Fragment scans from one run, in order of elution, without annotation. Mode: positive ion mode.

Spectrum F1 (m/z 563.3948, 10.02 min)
226.9520 (100), 158.9652 (42), 561.4063 (26), 90.9765 (25), 389.2614 (9), 560.5168 (9), 409.7728 (8), 313.2003 (8), 157.1031 (7), 186.1252 (7), 561.4933 (7), 447.2932 (7), 342.2241 (6), 409.2694 (6), 496.3477 (6), 117.0918 (6), 429.3311 (6), 438.2927 (6), 438.7875 (5), 371.2432 (5), 467.3105 (5), 380.2481 (5)

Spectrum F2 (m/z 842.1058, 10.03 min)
226.9515 (100), 679.4638 (53), 839.5711 (50), 117.0913 (46), 362.9298 (44), 505.3351 (44), 737.5063 (43), 621.4178 (42), 447.2979 (35), 563.3766 (35), 430.9157 (34), 389.2479 (33), 175.1319 (30), 158.9635 (29), 795.5462 (28), 186.1250 (27), 215.1471 (22), 680.4650 (22), 738.5145 (20), 838.5682 (20), 99.0811 (19), 840.5833 (19)

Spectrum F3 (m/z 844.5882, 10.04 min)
844.5880 (100), 563.3748 (1), 621.4249 (1), 117.0901 (1), 505.3351 (1), 389.2519 (1)

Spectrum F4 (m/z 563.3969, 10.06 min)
226.9519 (100), 158.9647 (69), 561.4011 (30), 90.9770 (27), 560.5248 (17), 447.2946 (11), 389.2504 (10), 438.2880 (10), 429.3296 (10), 409.2721 (9), 561.4964 (9), 467.3126 (9), 505.3261 (9), 175.1312 (9), 448.2990 (7), 380.2421 (6), 409.7729 (6), 233.1703 (6), 487.3323 (6), 438.7855 (6), 313.1983 (5), 496.8377 (5)

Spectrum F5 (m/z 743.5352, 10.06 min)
725.8364 (100), 725.5037 (97), 262.2563 (86), 409.2701 (77), 726.1759 (77), 226.9526 (59), 496.3368 (51), 525.3547 (48), 741.5823 (46), 583.3975 (44), 740.2661 (42), 737.5106 (42), 158.9657 (40), 743.5303 (40), 496.8307 (40), 438.2874 (38), 447.2941 (38), 741.5233 (38), 740.5109 (36), 679.4654 (36), 741.4842 (36), 740.0082 (34)

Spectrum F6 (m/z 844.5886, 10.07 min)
844.5875 (100), 447.2926 (1), 505.3382 (1), 563.3783 (1), 679.4607 (1), 389.2523 (1)

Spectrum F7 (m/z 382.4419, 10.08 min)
382.4422 (100), 107.9663 (3), 90.9809 (3)

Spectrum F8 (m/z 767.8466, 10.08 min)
745.1852 (100), 744.8487 (94), 745.5204 (64), 745.8528 (32), 226.9521 (27), 764.5605 (20), 746.1871 (13), 765.5624 (11), 765.0300 (8), 746.5186 (6), 745.0919 (5), 158.9667 (5), 744.5126 (4)

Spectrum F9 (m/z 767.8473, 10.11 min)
745.1850 (100), 744.8483 (93), 745.5184 (70), 745.8539 (33), 226.9521 (25), 746.1891 (15), 764.5627 (9), 746.5212 (9), 362.9256 (6), 158.9646 (5), 765.5713 (5)

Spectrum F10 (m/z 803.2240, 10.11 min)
803.2272 (100), 745.1843 (10), 744.8492 (6), 745.5179 (5), 226.9516 (5), 745.8565 (3), 554.3792 (2), 467.3156 (2), 525.3465 (2), 583.3992 (2), 554.8777 (1), 380.2411 (1), 801.6038 (1), 438.2874 (1), 467.8182 (1), 784.2786 (1), 800.5496 (1), 158.9644 (1), 801.5492 (1), 265.9661 (1), 447.2984 (1), 801.0451 (1)

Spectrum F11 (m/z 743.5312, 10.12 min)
467.3111 (100), 438.2861 (70), 380.2495 (70), 725.4994 (69), 409.2699 (65), 740.2513 (65), 496.3346 (64), 226.9519 (56), 389.2502 (51), 554.3773 (48), 679.4611 (47), 725.8280 (45), 447.2957 (42), 737.5057 (39), 467.8119 (39), 525.3548 (38), 741.5045 (38), 265.9604 (38), 740.5096 (35), 371.2381 (34), 505.3344 (34), 175.1330 (34)

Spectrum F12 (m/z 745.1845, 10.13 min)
745.1837 (100), 467.3105 (1), 409.2668 (1), 438.2905 (1), 525.3538 (1), 725.8402 (1), 496.3275 (1), 725.5045 (1), 447.2940 (1), 389.2508 (1), 554.3808 (1), 726.1693 (1), 496.8324 (1), 438.7957 (1), 621.4161 (1), 525.8558 (1), 737.5043 (1), 505.3340 (1), 742.5115 (1), 467.8122 (1), 380.2460 (1), 175.1321 (1)

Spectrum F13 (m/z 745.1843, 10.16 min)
745.1849 (100), 467.3140 (1), 409.2706 (1), 725.5003 (1), 554.3771 (1), 438.2890 (1), 467.8168 (1), 496.8341 (1), 525.3530 (1), 496.3358 (1), 725.8428 (1), 505.3370 (1), 380.2496 (1), 737.5084 (1), 438.7894 (1), 679.4651 (1), 726.1729 (1), 447.2952 (1), 563.3788 (1), 743.5666 (1)

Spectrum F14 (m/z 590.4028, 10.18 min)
590.4027 (100), 587.5493 (11), 588.5501 (6), 588.4081 (5), 588.8995 (3), 216.9227 (2), 570.7245 (2), 226.9518 (1), 252.8760 (1), 467.8173 (1), 389.2534 (1), 505.3362 (1)

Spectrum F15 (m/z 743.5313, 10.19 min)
438.2871 (100), 496.3308 (71), 525.3532 (64), 467.3076 (54), 679.4625 (53), 740.2538 (53), 554.3734 (52), 409.2659 (50), 226.9509 (47), 447.2922 (46), 351.2290 (43), 505.3367 (43), 467.8107 (42), 737.5062 (40), 621.4219 (39), 583.3936 (39), 740.5191 (38), 265.9611 (38), 740.0007 (37), 563.3856 (35), 496.8368 (34), 741.5927 (34)

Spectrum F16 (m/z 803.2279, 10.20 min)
803.2266 (100), 745.1882 (15), 744.8563 (7), 745.5206 (7), 226.9514 (5), 745.8521 (4), 801.5790 (3), 800.5397 (2), 467.3092 (2), 554.3791 (2), 525.3524 (2), 746.1813 (2), 362.9273 (2), 496.3334 (2), 447.2990 (2), 801.0558 (1), 265.9657 (1), 799.5969 (1), 409.2698 (1), 467.8214 (1), 496.8371 (1), 800.1951 (1)

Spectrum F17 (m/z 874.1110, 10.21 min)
874.1105 (100), 872.5983 (12), 226.9528 (1), 563.3771 (1), 621.4159 (1), 117.0920 (1), 679.4685 (1), 871.5922 (1)

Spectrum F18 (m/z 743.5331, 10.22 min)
438.2919 (100), 525.3524 (100), 467.3068 (82), 409.2670 (68), 496.3297 (68), 740.5012 (67), 389.2533 (62), 447.2946 (57), 496.8388 (52), 737.4980 (52), 380.2492 (51), 679.4641 (48), 554.3759 (47), 351.2305 (47), 740.2659 (46), 226.9513 (44), 563.3806 (43), 505.3370 (41), 525.8510 (39), 117.0904 (38), 438.7904 (38), 583.3973 (37)

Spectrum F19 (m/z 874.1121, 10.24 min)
874.1103 (100), 872.6012 (11), 447.2949 (1), 226.9509 (1), 679.4666 (1), 563.3799 (1), 117.0925 (1)

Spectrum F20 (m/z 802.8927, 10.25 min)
802.8927 (100), 745.1838 (31), 744.8499 (22), 745.5137 (16), 226.9508 (12), 745.8568 (9), 746.1860 (4), 799.5405 (4), 800.5385 (3), 158.9640 (3), 265.9686 (2), 799.0284 (2), 799.6780 (2), 496.3335 (2), 467.3119 (2), 554.3774 (2), 117.0902 (2), 800.3672 (2), 380.2470 (2), 362.9332 (2), 216.9244 (2), 87.0483 (2)

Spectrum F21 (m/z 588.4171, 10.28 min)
447.2952 (100), 505.3327 (52), 389.2565 (47), 331.2087 (43), 467.3089 (43), 563.3786 (38), 586.3705 (35), 438.8004 (34), 588.4107 (32), 158.9632 (31), 313.1992 (28), 342.2168 (27)

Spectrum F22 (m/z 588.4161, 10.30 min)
447.2956 (100), 505.3346 (100), 563.3730 (94), 389.2532 (67), 525.3510 (63), 448.3002 (48), 371.2420 (46), 175.1365 (44), 585.3760 (41)

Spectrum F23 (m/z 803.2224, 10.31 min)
803.2266 (100), 745.1831 (28), 745.5155 (20), 744.8467 (18), 226.9518 (10), 745.8522 (9), 801.6121 (6), 746.1865 (4), 799.5355 (2), 496.3317 (2), 294.9447 (2), 554.3749 (2), 745.1058 (2), 800.5525 (2), 525.3612 (2), 243.9450 (1), 438.2885 (1), 265.9630 (1), 380.2527 (1), 801.0513 (1), 409.2696 (1), 799.6062 (1)

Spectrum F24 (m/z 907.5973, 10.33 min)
873.6086 (100), 874.1103 (92), 874.6151 (70), 875.1124 (34), 226.9524 (16), 362.9267 (8), 430.9159 (7), 875.6078 (6), 903.6243 (5), 498.9065 (5), 872.6114 (4), 873.1109 (4)

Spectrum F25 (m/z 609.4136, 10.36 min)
609.4161 (100), 590.0737 (26), 607.5245 (20), 590.4061 (16), 590.7429 (11), 607.9084 (9), 226.9506 (8), 158.9632 (8), 129.9863 (6), 337.1086 (6), 265.9639 (5), 607.4410 (4), 90.9758 (4), 197.9781 (4), 606.5338 (3), 329.2473 (3), 606.4290 (3), 338.1106 (3), 200.9538 (3), 589.7377 (2)

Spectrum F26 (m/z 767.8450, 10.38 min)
745.1838 (100), 744.8524 (95), 745.5195 (63), 745.8553 (35), 226.9518 (15), 746.1891 (14), 764.5299 (11), 764.8660 (9), 764.1944 (8), 765.1978 (5), 746.5200 (5)

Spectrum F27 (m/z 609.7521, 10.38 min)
609.7517 (100), 607.5299 (10), 590.4044 (5), 608.1653 (5), 607.9048 (4), 590.0709 (3), 200.9541 (2), 590.7375 (2), 337.1043 (1), 158.9641 (1), 117.0920 (1), 607.3926 (1), 525.8612 (1), 380.2447 (1), 226.9505 (1), 608.0714 (1), 606.5375 (1), 129.9892 (1), 471.3474 (1)

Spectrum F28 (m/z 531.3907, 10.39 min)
531.3891 (100), 158.9658 (11), 90.9769 (7), 529.3734 (6), 516.4600 (6), 226.9512 (5), 529.4567 (2)

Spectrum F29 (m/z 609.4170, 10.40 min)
609.4168 (100), 607.5309 (4), 607.9139 (2), 226.9544 (2), 265.9602 (1), 590.4039 (1), 129.9875 (1), 590.0612 (1), 90.9766 (1), 607.3883 (1), 389.2551 (1), 606.4273 (1), 505.3333 (1), 158.9626 (1), 607.4308 (1), 337.1100 (1), 380.2415 (1)

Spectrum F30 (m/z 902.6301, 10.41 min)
902.6305 (100), 226.9496 (6), 873.6080 (5), 362.9284 (4), 874.1096 (2), 505.3339 (2), 744.8646 (2), 745.1754 (1), 679.4590 (1), 389.2500 (1), 900.3012 (1), 901.1271 (1), 117.0917 (1), 490.8729 (1), 900.6199 (1), 430.9232 (1), 680.9651 (1)

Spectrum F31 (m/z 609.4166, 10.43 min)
609.4162 (100), 607.5317 (2), 607.9149 (1), 447.2953 (1), 129.9864 (1), 563.3841 (1), 226.9521 (1), 496.3259 (1)

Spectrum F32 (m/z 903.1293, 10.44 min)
903.1321 (100), 901.6208 (13), 226.9507 (4), 362.9251 (2), 430.9158 (1), 744.8441 (1), 679.4608 (1), 447.2928 (1), 745.1843 (1), 563.3784 (1), 873.6089 (1), 901.2719 (1), 117.0910 (1), 795.5535 (1), 901.1421 (1), 900.9602 (1), 175.1319 (1), 874.1186 (1)

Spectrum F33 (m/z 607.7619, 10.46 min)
265.9635 (100), 505.3393 (75), 129.9873 (66), 226.9521 (59), 605.4310 (53), 563.3776 (50), 438.2916 (48), 447.2955 (46), 389.2556 (44), 158.9652 (40), 604.4784 (37), 313.1992 (36), 409.2679 (35)

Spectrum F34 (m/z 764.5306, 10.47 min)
745.1852 (100), 744.8486 (91), 745.5186 (65), 764.5307 (28), 745.8536 (22), 746.1895 (9), 226.9520 (9)

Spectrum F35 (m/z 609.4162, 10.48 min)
609.4158 (100), 607.5278 (1), 447.2938 (1)

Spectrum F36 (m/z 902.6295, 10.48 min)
902.6287 (100), 226.9507 (2), 430.9141 (1), 679.4622 (1), 505.3385 (1), 362.9241 (1), 680.4653 (1), 447.2921 (1), 563.3771 (1), 157.1208 (1), 621.4233 (1), 795.5555 (1), 389.2509 (1), 737.5075 (1)

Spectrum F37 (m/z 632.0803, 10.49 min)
609.7484 (100), 609.4156 (99), 610.0846 (59), 226.9523 (52), 610.4202 (27), 158.9643 (17), 610.7521 (10), 609.0822 (10), 608.7488 (8), 90.9771 (7), 362.9254 (6)

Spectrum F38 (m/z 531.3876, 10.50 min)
531.3897 (100), 158.9650 (13), 529.3694 (8), 90.9770 (8), 249.1458 (5), 516.4676 (4), 226.9512 (3), 529.3176 (3), 529.4448 (3)

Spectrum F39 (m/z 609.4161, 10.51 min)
609.4155 (100), 607.5286 (1)

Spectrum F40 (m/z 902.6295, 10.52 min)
902.6284 (100), 226.9554 (1), 621.4225 (1), 679.4606 (1), 737.5016 (1), 430.9125 (1), 447.2941 (1), 117.0910 (1), 362.9267 (1), 563.3771 (1)

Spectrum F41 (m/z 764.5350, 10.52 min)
745.1836 (100), 744.8502 (87), 745.5166 (66), 764.5311 (63), 745.8536 (24), 746.1875 (11), 226.9520 (11)

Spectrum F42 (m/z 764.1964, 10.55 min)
745.1838 (100), 744.8494 (98), 764.1949 (91), 745.5179 (68), 745.8503 (27), 746.1869 (9), 226.9518 (9), 216.9236 (5)

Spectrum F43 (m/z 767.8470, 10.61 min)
764.5296 (100), 764.8659 (83), 764.1965 (61), 765.1995 (42), 745.1836 (39), 744.8491 (34), 745.5185 (24), 765.5311 (16), 745.8544 (15), 226.9524 (15), 746.1879 (5), 765.8741 (5)

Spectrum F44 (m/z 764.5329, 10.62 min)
764.5323 (100), 745.1841 (34), 744.8474 (31), 745.5181 (20), 745.8528 (9), 746.1886 (5), 226.9513 (5), 762.2554 (2), 216.9252 (2)

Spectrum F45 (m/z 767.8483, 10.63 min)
764.5319 (100), 764.8669 (81), 764.1964 (64), 765.2004 (39), 745.1843 (29), 744.8492 (27), 745.5159 (18), 765.5341 (18), 226.9524 (11), 745.8506 (10), 765.8701 (5), 746.1867 (4), 362.9262 (4)

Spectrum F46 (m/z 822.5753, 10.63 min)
822.5750 (100), 685.5145 (8), 764.5308 (5), 764.8587 (5), 226.9490 (5), 802.8807 (4), 803.5598 (4), 803.2195 (4), 803.8901 (4), 764.1981 (3), 216.9193 (3), 686.5264 (3), 583.4012 (2), 496.3344 (2), 467.3028 (2), 745.1788 (2), 554.3728 (2), 158.9635 (2), 820.7575 (2), 819.5727 (2), 812.1440 (2), 765.2063 (2)

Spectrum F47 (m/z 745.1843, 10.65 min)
745.1835 (100), 226.9509 (1), 438.2894 (1), 265.9608 (1), 409.2679 (1), 496.3288 (1), 447.2961 (1), 467.3092 (1), 467.8123 (1), 554.3727 (1), 313.2004 (1), 743.5731 (1), 525.3572 (1), 743.5197 (1), 380.2460 (1), 621.4261 (1), 525.8499 (1), 409.7709 (1), 737.5038 (1), 129.9876 (1)

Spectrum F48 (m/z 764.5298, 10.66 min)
764.5308 (100), 745.1842 (18), 744.8476 (17), 745.5189 (12), 745.8554 (5), 226.9515 (4), 496.3335 (2), 409.2725 (1), 746.1885 (1), 737.5004 (1), 746.5307 (1), 216.9222 (1), 438.2943 (1), 175.1358 (1), 762.5123 (1), 762.8293 (1)

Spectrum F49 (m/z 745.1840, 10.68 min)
745.1838 (100), 226.9505 (2), 265.9620 (2), 743.4911 (1), 467.3102 (1), 563.3774 (1), 447.2916 (1), 496.8353 (1), 438.2907 (1), 380.2456 (1), 505.3326 (1), 729.2358 (1), 679.4526 (1)

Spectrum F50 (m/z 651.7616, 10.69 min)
628.7642 (100), 337.1065 (94), 629.0989 (92), 629.4332 (69), 629.7686 (31), 338.1094 (19), 628.0950 (14), 628.4257 (13), 630.0995 (9), 226.9504 (8), 648.9398 (6), 648.4537 (6), 649.4569 (5), 339.1151 (4)

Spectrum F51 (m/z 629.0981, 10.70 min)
629.0979 (100), 467.3157 (1)

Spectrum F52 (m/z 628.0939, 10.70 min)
628.0919 (100), 226.9505 (7), 447.2928 (5), 621.4203 (5), 317.1757 (5), 467.3141 (5), 496.3343 (4), 389.2510 (4), 409.2676 (4), 505.3365 (3), 622.4225 (3), 438.2866 (3), 216.9244 (2), 626.5525 (2), 380.2514 (2), 448.2957 (2), 496.8377 (2), 158.9642 (2)

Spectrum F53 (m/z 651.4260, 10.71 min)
629.0979 (100), 628.7629 (96), 337.1048 (65), 629.4319 (59), 629.7672 (30), 338.1113 (15), 628.0977 (8), 630.1041 (7), 628.4232 (5), 226.9513 (5), 649.4545 (5)

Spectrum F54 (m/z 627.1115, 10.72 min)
226.9525 (100), 216.9226 (55), 624.0372 (52), 158.9648 (51), 563.3801 (49), 505.3366 (45), 447.2954 (42), 438.2933 (41), 467.3117 (39), 389.2464 (38), 409.2693 (36), 317.1743 (29), 380.2426 (29), 117.0917 (28), 525.3549 (27), 621.4191 (27), 371.2403 (27), 624.5472 (23), 90.9763 (21)

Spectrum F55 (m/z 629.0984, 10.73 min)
629.0984 (100), 628.7642 (92), 629.4326 (65), 628.0921 (6), 628.4270 (6), 628.9146 (1), 629.3004 (1), 628.5437 (1)

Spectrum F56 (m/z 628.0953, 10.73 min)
628.0933 (100), 226.9531 (7), 447.2967 (6), 621.4263 (5), 505.3351 (5), 389.2548 (5), 409.2675 (5), 438.2881 (4), 563.3784 (4), 496.3355 (4), 467.3097 (4), 216.9232 (4), 186.1246 (3), 158.9639 (3), 380.2458 (3)

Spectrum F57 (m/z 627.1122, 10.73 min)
447.2933 (100), 226.9507 (79), 216.9253 (66), 380.2481 (62), 505.3351 (61), 624.0344 (58), 621.4227 (49), 438.2928 (44), 389.2553 (44), 158.9628 (42), 409.2687 (41), 409.7734 (39), 496.3340 (39), 117.0896 (35), 563.3758 (32), 438.7917 (30), 622.4217 (30), 467.3105 (29)

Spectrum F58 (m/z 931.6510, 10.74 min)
931.6503 (100), 226.9501 (2), 621.4282 (1), 216.9247 (1), 929.6349 (1), 679.4537 (1), 99.0794 (1), 447.2884 (1), 737.5007 (1), 563.3810 (1), 337.1133 (1), 115.0770 (1), 215.1471 (1)

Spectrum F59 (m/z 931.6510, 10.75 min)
931.6509 (100), 226.9538 (2), 621.4203 (1), 737.5085 (1), 795.5590 (1), 158.9644 (1), 115.0755 (1), 215.1439 (1), 175.1321 (1), 679.4622 (1)

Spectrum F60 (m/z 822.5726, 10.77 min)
822.5732 (100), 764.5245 (5), 764.8700 (5), 685.5147 (4), 226.9516 (4), 764.2012 (4), 820.5686 (3), 802.8979 (2), 737.5123 (2), 686.5255 (2), 803.5588 (2), 765.1942 (2), 265.9690 (1), 820.0661 (1), 803.2229 (1), 158.9643 (1), 554.8813 (1)

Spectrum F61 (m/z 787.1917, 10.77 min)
764.1975 (100), 764.5302 (99), 764.8633 (74), 765.2001 (36), 765.5367 (21), 226.9513 (12), 765.8571 (5)

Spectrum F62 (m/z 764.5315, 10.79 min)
764.5313 (100), 745.1837 (3), 744.8464 (2), 226.9519 (2), 745.5151 (1), 496.3325 (1), 467.3112 (1), 438.2937 (1), 554.3763 (1), 467.8156 (1), 525.3520 (1), 505.3353 (1), 737.5133 (1), 525.8516 (1), 389.2549 (1), 438.7914 (1), 496.8377 (1)

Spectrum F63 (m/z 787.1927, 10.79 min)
764.5328 (100), 764.1948 (90), 764.8647 (75), 765.1991 (31), 765.5326 (13), 226.9525 (9), 765.8624 (4)

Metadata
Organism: Homo sapiens
Mass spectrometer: impact
Study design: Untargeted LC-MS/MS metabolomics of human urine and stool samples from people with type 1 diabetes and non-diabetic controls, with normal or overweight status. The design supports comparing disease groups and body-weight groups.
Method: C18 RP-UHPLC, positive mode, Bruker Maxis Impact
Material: Stool
Study: SEED - Disease-associated microbial species, for disease diagnosis and preventionof Type I diabetes
Tags: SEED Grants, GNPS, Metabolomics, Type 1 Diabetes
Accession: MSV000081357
